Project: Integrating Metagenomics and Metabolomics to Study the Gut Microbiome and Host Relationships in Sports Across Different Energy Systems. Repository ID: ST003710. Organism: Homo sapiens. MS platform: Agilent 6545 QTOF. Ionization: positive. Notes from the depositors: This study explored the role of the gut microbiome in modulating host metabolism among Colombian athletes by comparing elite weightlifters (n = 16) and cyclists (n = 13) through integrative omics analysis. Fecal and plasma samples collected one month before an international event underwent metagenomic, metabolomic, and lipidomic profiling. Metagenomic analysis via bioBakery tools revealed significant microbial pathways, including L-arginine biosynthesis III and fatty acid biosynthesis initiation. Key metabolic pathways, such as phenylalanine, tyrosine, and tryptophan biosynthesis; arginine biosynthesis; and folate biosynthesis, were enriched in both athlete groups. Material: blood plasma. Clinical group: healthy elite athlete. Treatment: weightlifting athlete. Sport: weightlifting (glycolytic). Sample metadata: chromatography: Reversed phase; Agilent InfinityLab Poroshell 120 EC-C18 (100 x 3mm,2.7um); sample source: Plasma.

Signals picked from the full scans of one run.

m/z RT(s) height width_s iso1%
57.935 10 1.3e3 7 -
116.972 22 1.6e3 6 -
122.054 26 1.5e3 12 -
60.995 32 3.3e3 3 -
174.900 32 2.3e3 3 -
959.964 33 7.2e3 4 -
110.071 33 7.1e3 5 -
943.989 34 1.4e3 7 -
219.083 35 7.2e3 4 -
280.093 35 5.7e3 3 -
207.014 36 5.0e3 4 -
82.945 36 3.8e3 4 -
529.173 37 7.7e3 5 -
365.105 37 5.4e3 4 -
269.048 37 4.3e3 3 -
265.089 37 3.5e3 4 -
175.119 37 2.8e3 7 -
85.029 38 7.0e3 3 -
479.150 38 3.4e3 4 -
389.973 38 3.3e3 3 -
239.063 38 2.9e3 3 -
271.090 38 2.8e3 4 -
405.948 38 1.7e3 6 -
720.020 38 1.6e3 3 -
138.053 38 1.2e3 6 -
457.167 39 6.2e3 5 20
682.064 39 5.7e3 4 45
194.118 39 5.0e3 3 -
485.359 39 4.9e3 3 -
145.050 39 4.0e3 3 -
367.992 39 3.4e3 6 -
135.044 39 3.3e3 3 -
698.038 39 3.0e3 5 -
249.145 39 2.5e3 4 -
107.050 39 2.3e3 3 -
996.135 39 2.3e3 3 -
253.080 39 2.2e3 3 -
141.041 39 2.0e3 5 -
98.976 39 1.9e3 6 -
115.069 39 1.9e3 10 -
171.077 39 1.2e3 6 -
123.044 40 7.2e3 4 -
134.045 40 6.7e3 8 -
88.039 40 6.2e3 11 -
189.087 40 6.2e3 12 -
119.049 40 4.4e3 4 -
130.050 40 4.2e3 6 -
324.002 40 4.1e3 6 -
133.091 40 3.9e3 10 -
990.125 40 3.2e3 5 51
937.207 40 2.1e3 4 -
77.039 40 1.9e3 5 -
217.082 40 1.7e3 4 -
513.124 40 1.5e3 5 -
355.012 40 1.4e3 6 -
294.134 41 7.5e3 10 22
968.144 41 7.3e3 5 42
676.053 41 6.9e3 7 25
915.227 41 5.0e3 6 -
609.147 41 3.8e3 9 -
607.162 41 3.5e3 5 -
142.050 41 3.2e3 9 -
143.082 41 3.2e3 11 -
365.118 41 2.6e3 4 -
203.103 41 2.5e3 10 -
129.066 41 2.4e3 16 -
133.101 41 2.3e3 10 -
923.220 41 2.1e3 4 -
647.101 41 2.0e3 4 -
287.056 41 2.0e3 6 -
950.177 41 1.7e3 5 -
130.073 41 1.7e3 11 -
225.055 41 1.7e3 6 -
264.988 41 1.7e3 7 -
383.965 41 1.7e3 5 -
115.079 41 1.6e3 12 -
899.251 41 1.5e3 5 42
162.090 41 1.4e3 11 -
351.016 41 1.3e3 17 -
663.093 41 1.2e3 5 -
917.233 41 1.2e3 4 -
247.123 42 8.0e3 13 12
187.071 42 7.7e3 13 -
901.238 42 6.9e3 8 36
104.071 42 6.2e3 10 -
188.079 42 5.1e3 11 -
928.195 42 3.6e3 7 50
640.107 42 2.6e3 13 61
146.045 42 2.5e3 8 -
872.186 42 2.4e3 7 45
636.104 42 2.3e3 9 -
1005.082 42 1.5e3 7 81
111.056 42 1.2e3 8 -
350.016 42 1.2e3 17 -
712.990 42 1.2e3 11 -
235.093 43 7.8e3 14 19
86.086 43 2.0e3 11 -
289.062 43 1.7e3 8 -
98.984 44 5.6e3 12 -
983.103 44 4.4e3 9 84
342.015 44 1.8e3 11 -
662.060 44 1.6e3 14 -
231.055 44 1.5e3 15 -
580.094 44 1.2e3 13 -
100.039 45 1.5e3 13 -
136.931 45 1.4e3 12 -
112.100 46 5.3e3 25 -
349.018 46 2.9e3 20 -
97.076 46 2.5e3 15 -
113.105 46 1.5e3 11 -
177.087 46 1.2e3 12 -
243.006 47 4.5e3 29 24
691.013 47 2.6e3 26 -
284.081 47 2.3e3 4 -
199.016 47 1.8e3 5 -
144.102 48 7.0e3 4 -
224.129 48 6.1e3 7 -
133.031 48 5.5e3 7 -
111.007 48 4.9e3 5 -
337.124 48 3.4e3 4 -
302.039 48 2.8e3 7 -
141.065 48 2.8e3 6 -
230.158 48 2.8e3 5 -
113.964 48 2.8e3 7 -
130.086 48 2.6e3 5 -
188.092 48 2.1e3 5 -
121.040 48 2.0e3 4 -
262.129 48 2.0e3 6 -
344.014 48 1.9e3 14 -
229.998 48 1.8e3 21 -
98.096 48 1.8e3 3 -
171.021 48 1.6e3 14 -
115.979 48 1.6e3 14 -
363.103 48 1.3e3 7 -
788.987 48 1.3e3 13 -
128.985 48 1.2e3 7 -
155.998 48 1.2e3 15 -
241.155 49 5.2e3 9 -
168.113 49 3.1e3 4 -
174.076 49 3.0e3 5 -
307.114 49 3.0e3 5 -
365.175 49 2.7e3 4 -
109.065 50 7.9e3 4 -
527.082 50 6.7e3 3 -
137.059 50 5.4e3 5 -
117.057 50 3.8e3 3 -
819.174 50 3.4e3 5 -
108.081 50 3.1e3 6 -
329.095 50 3.0e3 4 -
91.054 50 2.5e3 3 -
105.045 50 2.4e3 4 -
351.140 50 2.0e3 4 -
99.092 50 1.9e3 14 -
135.067 50 1.6e3 6 -
109.085 50 1.3e3 4 -
692.018 51 2.7e3 45 -
174.008 51 2.0e3 26 -
111.091 51 1.6e3 15 -
90.903 52 1.4e3 12 -
277.140 53 6.1e3 3 -
316.103 53 1.7e3 10 -
369.000 53 1.2e3 16 -
108.045 54 7.6e3 5 -
84.961 54 1.4e3 18 -
258.029 54 1.3e3 14 -
114.076 55 4.6e3 20 -
307.151 55 2.0e3 6 -
110.060 55 2.0e3 6 -
136.050 55 1.9e3 7 -
126.055 55 1.8e3 4 -
116.081 56 1.7e3 5 -
346.043 56 1.7e3 7 -
158.045 56 1.7e3 8 -
693.023 56 1.3e3 21 -
477.104 57 7.5e3 5 22
166.050 57 6.3e3 6 -
86.097 57 2.8e3 6 -
113.107 57 1.9e3 15 -
138.055 57 1.5e3 8 -
769.193 57 1.4e3 7 -
822.102 57 1.4e3 6 56
448.150 57 1.3e3 5 -
300.024 58 1.4e3 32 -
142.086 59 2.6e3 8 -
159.065 59 1.6e3 7 -
144.102 59 1.4e3 10 -
232.082 60 4.7e3 11 -
387.101 60 4.7e3 7 20
218.154 60 1.8e3 6 -
158.963 60 1.2e3 18 -
182.042 61 2.9e3 8 -
170.914 61 1.9e3 16 -
85.028 61 1.9e3 7 -
130.065 61 1.3e3 5 -
262.165 62 4.1e3 6 -
366.123 63 1.9e3 11 -
166.072 64 3.3e3 7 -
84.937 65 1.3e3 6 -
157.006 65 2.0e3 8 -
193.930 65 1.4e3 7 -
